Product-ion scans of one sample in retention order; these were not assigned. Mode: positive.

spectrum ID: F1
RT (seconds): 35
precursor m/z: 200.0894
m/z (Th)	Abundance
91.955	366
127.101	529
128.068	1208
129.104	312
135.092	380
141.932	353
154.093	244
156.984	258
163.108	312
170.975	366
171.094	448
178.111	543
182.089	448
198.135	420
200.089	9999
//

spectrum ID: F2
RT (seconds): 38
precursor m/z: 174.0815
m/z (Th)	Abundance
109.107	1797
118.083	1359
127.124	1748
128.998	1457
156.063	1651
165.115	2378
167.950	1214
174.080	9999
//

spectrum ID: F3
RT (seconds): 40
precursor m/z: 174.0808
m/z (Th)	Abundance
86.058	917
104.069	1921
116.070	1353
150.016	4804
154.962	1266
156.135	873
168.954	1616
174.082	9999
//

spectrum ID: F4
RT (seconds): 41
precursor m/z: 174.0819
m/z (Th)	Abundance
85.028	561
97.074	588
109.101	535
130.005	802
132.024	882
149.072	748
149.939	508
150.014	1230
174.082	9999
//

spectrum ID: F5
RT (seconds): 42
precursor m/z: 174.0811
m/z (Th)	Abundance
84.045	922
87.044	416
97.068	434
122.018	542
144.105	398
150.012	813
157.095	398
174.083	9999
//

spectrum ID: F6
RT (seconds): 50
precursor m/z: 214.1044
m/z (Th)	Abundance
84.959	677
125.986	1953
134.058	547
139.126	859
143.118	964
149.133	677
155.035	911
155.979	469
158.994	703
162.005	729
165.016	1276
169.037	1042
172.972	729
177.006	1094
177.111	989
182.106	651
186.057	677
190.927	989
195.075	1354
195.134	469
197.076	755
208.044	495
210.965	859
214.103	9999
//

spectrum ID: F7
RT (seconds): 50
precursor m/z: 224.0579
m/z (Th)	Abundance
101.069	1101
116.049	625
128.069	744
134.057	655
136.036	1042
142.975	804
144.041	625
151.090	774
155.981	1161
162.054	9999
163.059	2084
169.193	595
206.042	952
206.195	1339
208.028	685
208.093	536
209.081	744
210.147	1190
214.055	982
217.078	625
220.027	1101
//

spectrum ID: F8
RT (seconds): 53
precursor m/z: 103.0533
m/z (Th)	Abundance
84.959	436
103.053	9999
//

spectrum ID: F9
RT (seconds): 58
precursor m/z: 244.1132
m/z (Th)	Abundance
114.088	860
116.065	1274
120.079	9999
121.085	701
129.022	955
153.066	605
163.148	955
166.085	6845
167.091	3376
172.952	732
184.928	923
186.090	860
226.191	732
//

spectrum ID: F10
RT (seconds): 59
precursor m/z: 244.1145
m/z (Th)	Abundance
103.051	879
114.093	968
117.051	850
120.079	2082
131.084	1232
133.065	939
144.033	850
146.090	1056
149.054	528
166.063	850
166.086	9999
167.087	2785
169.087	674
185.117	499
186.107	616
210.090	762
223.931	733
226.062	1202
226.094	792
226.171	645
234.941	674
244.118	5922
//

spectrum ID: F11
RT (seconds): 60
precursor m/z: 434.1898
m/z (Th)	Abundance
130.061	637
149.134	666
166.086	788
178.173	788
180.073	848
183.106	939
191.142	757
194.871	697
201.064	757
218.152	788
233.073	666
237.118	1152
254.008	848
257.188	1000
269.084	970
270.135	757
282.055	697
301.174	939
305.125	848
321.004	757
336.121	848
337.206	939
341.059	1243
346.813	788
348.170	848
355.284	788
357.238	1030
373.168	879
380.843	757
386.068	939
397.094	727
410.094	1212
416.259	818
417.163	666
423.037	879
434.191	9999
//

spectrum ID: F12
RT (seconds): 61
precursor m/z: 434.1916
m/z (Th)	Abundance
134.963	709
169.100	1417
170.091	899
181.909	627
198.158	763
201.066	1008
202.074	790
232.154	572
239.238	845
240.170	1444
240.981	518
257.200	1090
259.133	763
293.109	763
306.136	899
309.969	627
310.097	654
314.105	545
316.026	817
317.038	518
331.131	926
338.983	872
357.228	735
366.020	1144
375.141	899
386.755	926
389.214	436
392.178	899
404.093	654
407.945	627
422.045	735
434.191	9999
//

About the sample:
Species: Homo sapiens
Instrument: maXis
Study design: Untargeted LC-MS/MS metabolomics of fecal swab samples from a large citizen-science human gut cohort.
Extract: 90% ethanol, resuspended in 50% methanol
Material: feces
Dataset: AmericanGut3K dataset
